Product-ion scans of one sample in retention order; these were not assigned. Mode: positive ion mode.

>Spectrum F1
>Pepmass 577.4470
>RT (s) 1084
      m/z      相対強度
 265.1272        31
 280.3011        34
 311.0912        27
 321.0241        27
 337.1000        50
 351.1469        25
 355.0074        33
 383.6781        34
 414.3484        28
 419.1034        38
 439.2405        30
 447.4906        54
 449.2407        29
 458.6808        37
 473.0962        25
 495.4801        27
 496.1113        39
 499.1172        29
 527.3974        30
 535.5748        31
 535.8423        35
 541.0532        29
 545.1790        26
 552.0536        34
 555.1219        29
 555.4807        28
 556.2233        55
 557.4833        41
 558.3771        25
 559.1024       100
 559.3375        82
 560.4351        30
 562.8977        26
 565.9937        31
 573.3142        45
 575.4105        38

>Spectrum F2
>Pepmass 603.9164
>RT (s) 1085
      m/z      相対強度
 243.8970        25
 247.1510        48
 265.1031        65
 339.2912        36
 367.3356        24
 371.9908        34
 386.2755        21
 392.3657        41
 431.2571        50
 450.4905        23
 473.8904        49
 505.2931        58
 509.1165        21
 520.3357        23
 523.0381        34
 523.2981        49
 529.4427        33
 529.6862        22
 545.2727        41
 557.3536        61
 559.5332        21
 575.1099        26
 578.9252        25
 579.8698        23
 580.2606        25
 581.1031        48
 582.7579        39
 584.0167        42
 584.5138        62
 584.7495        34
 585.2317        24
 586.5259       100
 587.3412        22
 591.5744        24
 601.9323        28
 602.3564        36

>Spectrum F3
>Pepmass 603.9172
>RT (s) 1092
      m/z      相対強度
 247.1419        40
 265.3062        79
 279.1155        31
 339.2855        44
 346.0846        24
 355.9053        43
 435.8968        25
 441.4132        22
 446.9840        25
 487.3680        21
 505.5559        24
 511.3449        45
 517.4024        24
 520.5533        36
 522.3136        71
 539.1468        42
 545.5854        25
 557.4758        51
 559.1755        25
 561.3127        80
 562.1779        24
 562.6478        27
 568.5959        25
 570.0994        25
 576.2323        22
 583.7300        46
 584.2349        53
 584.5762        21
 584.9514        30
 585.3279        55
 585.5258        50
 586.0456       100
 586.2310        46
 586.9504        95
 592.4703        38
 594.4303        25

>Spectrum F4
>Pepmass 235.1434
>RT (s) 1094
      m/z      相対強度
 108.0110        15
 109.1469        30
 119.9903        37
 150.9794        19
 158.9789        37
 163.1122        34
 173.0660        82
 174.9882        39
 175.1560        10
 177.1153        30
 189.0246       100
 191.1539        91
 191.9774        23
 192.9710        25
 193.1198        21
 193.8328         9
 206.9904        21
 213.7719        15
 214.9145        36
 217.0121        72
 217.9821        38
 218.8972         9
 229.8964        14

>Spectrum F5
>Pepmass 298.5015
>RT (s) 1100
      m/z      相対強度
 148.0532         7
 170.1777         6
 180.0295        55
 181.1160         6
 184.1156         6
 185.9589         6
 198.0219         6
 200.0013        45
 205.9279         8
 233.2717        12
 246.7406         8
 251.8346        15
 253.1275        17
 255.9850        11
 273.8308        12
 278.3367        11
 279.0756        22
 279.3172        18
 279.7004        71
 279.9775       100
 280.1830        41
 281.0184         8
 284.1780         5
 295.9278         6

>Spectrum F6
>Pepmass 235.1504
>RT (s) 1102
      m/z      相対強度
 107.0739         8
 117.1156        16
 120.8649        11
 136.0533        16
 145.0450        14
 152.8343         9
 157.1422        22
 159.0737        23
 163.0591        25
 165.0524         7
 172.9594         7
 174.9906         9
 185.0531        11
 186.8965        15
 187.0886        20
 189.1065       100
 191.0073        51
 192.0481        32
 192.9857        17
 204.9282        13
 211.8962         9
 213.7937        10
 216.1134        27
 217.0224        66
 217.9586        31
 219.9805        13
 220.9591        11

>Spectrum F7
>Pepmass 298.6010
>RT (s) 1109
      m/z      相対強度
 129.0531         8
 148.0822         9
 155.8769         9
 180.0508        42
 181.0525         5
 186.9908         7
 199.0695        10
 199.9222        15
 209.9904         4
 210.9281         7
 224.7407         4
 244.0844         6
 245.0847         4
 252.1192         5
 253.1133         8
 254.8341         6
 255.1112         5
 263.0347         7
 273.7581        11
 274.8248         7
 275.0278         9
 275.8303         8
 279.1898        19
 279.9537       100
 280.2326         4
 280.8184         7
 281.0115        13
 281.3102         7
 292.8343         8

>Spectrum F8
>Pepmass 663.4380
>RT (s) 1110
      m/z      相対強度
 336.1422        16
 378.3699         3
 449.3029         4
 495.2332        16
 496.2242         9
 543.3421       100
 544.3167        35
 545.3856         4
 549.2159        17
 550.2155         4
 551.3026        39
 552.1332         7
 552.3478         3
 564.6591         5
 569.7177         4
 583.3406         6
 587.3033         4
 605.9107         3
 607.3155        45
 608.2578        15
 609.3483         4
 616.4732         5
 639.4836         4
 647.4277        11
 658.2294         3

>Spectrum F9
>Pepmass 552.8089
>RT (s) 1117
      m/z      相対強度
 361.8540       100
 362.8537        12
 363.7343        10
 455.1774        11
 472.1588        11
 472.8532         5
 473.1276        10
 473.3959         6
 474.0499        11
 476.1747         5
 477.2036         7
 490.4651        11
 490.7428        14
 491.1415        12
 491.3726         8
 491.5757        12
 492.0487        13
 492.2670         8
 492.7425        10
 493.1345         8
 493.9723        12
 494.6036        14
 494.8936         9
 495.2307        13
 496.5569        11
 499.1035         7
 504.9569        14
 505.2935         6
 522.5975         8
 523.2053        17
 523.7715        18
 528.7167         7
 529.5656         6
 530.1709         6
 534.2028         9
 542.8350         8

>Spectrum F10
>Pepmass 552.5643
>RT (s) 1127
      m/z      相対強度
 359.8644        25
 361.8781       100
 362.8532        14
 455.2147         9
 489.4128         7
 490.7636        14
 491.2153        12
 492.1230        23
 492.3702        10
 492.6910        13
 493.2658         9
 494.0834         8
 494.4528        19
 495.2180         7
 496.9895         6
 497.7729         6
 500.2799         6
 501.7217         6
 504.8989        13
 508.8573         7
 509.9459        11
 510.8583         6
 521.1008         6
 521.8285         8
 522.5050         9
 523.0116        10
 523.2418        12
 523.5325        13
 523.8211        11
 524.1161         6
 528.2867         9
 530.0974         6
 534.1058        11
 534.3113         6
 535.1761         5
 550.7194         9

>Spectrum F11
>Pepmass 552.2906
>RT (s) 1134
      m/z      相対強度
 359.8442         7
 361.8562       100
 362.8160        15
 452.1074         8
 471.1768         9
 472.5315         7
 474.1665         7
 477.8112         8
 488.8024         7
 489.6668         9
 491.0230        11
 491.3847        21
 491.6949        14
 492.0628        11
 492.6584         8
 493.1930        23
 493.5451        19
 494.1096        22
 495.0079        12
 495.8469         7
 499.4030         6
 503.4189        10
 504.9261        13
 505.9235         8
 509.9957        11
 520.0199         7
 522.7170        15
 522.9796         9
 523.4330        18
 523.7891        11
 532.6188         9
 534.1829         6
 534.3867         7
 536.0131         7
 543.1162         8
 550.5146         7

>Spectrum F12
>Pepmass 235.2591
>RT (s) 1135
      m/z      相対強度
 100.9905         5
 114.1037         3
 119.1157         7
 121.1504         5
 131.0061        18
 135.1469         5
 158.9843        11
 159.9919         6
 161.1669         6
 163.1245         9
 172.8034         5
 173.1180        27
 173.9585        11
 175.0214         6
 176.0597        17
 189.0407        51
 191.1272        53
 191.9907        19
 192.9860         7
 193.2140         9
 203.8345         6
 205.0295        11
 207.1767         6
 209.1158         4
 214.8657         4
 216.0844         4
 217.0961       100
 217.8690         8
 219.9663         9
 224.0531         5

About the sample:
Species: Fungi
Instrument: amaZon X
Preparation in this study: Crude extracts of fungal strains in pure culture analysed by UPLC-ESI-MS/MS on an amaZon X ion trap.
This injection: setting: root endosphere isolate; method: UPLC-ESI-MS/MS, amaZon X; material: crude extract of pure fungal culture
Data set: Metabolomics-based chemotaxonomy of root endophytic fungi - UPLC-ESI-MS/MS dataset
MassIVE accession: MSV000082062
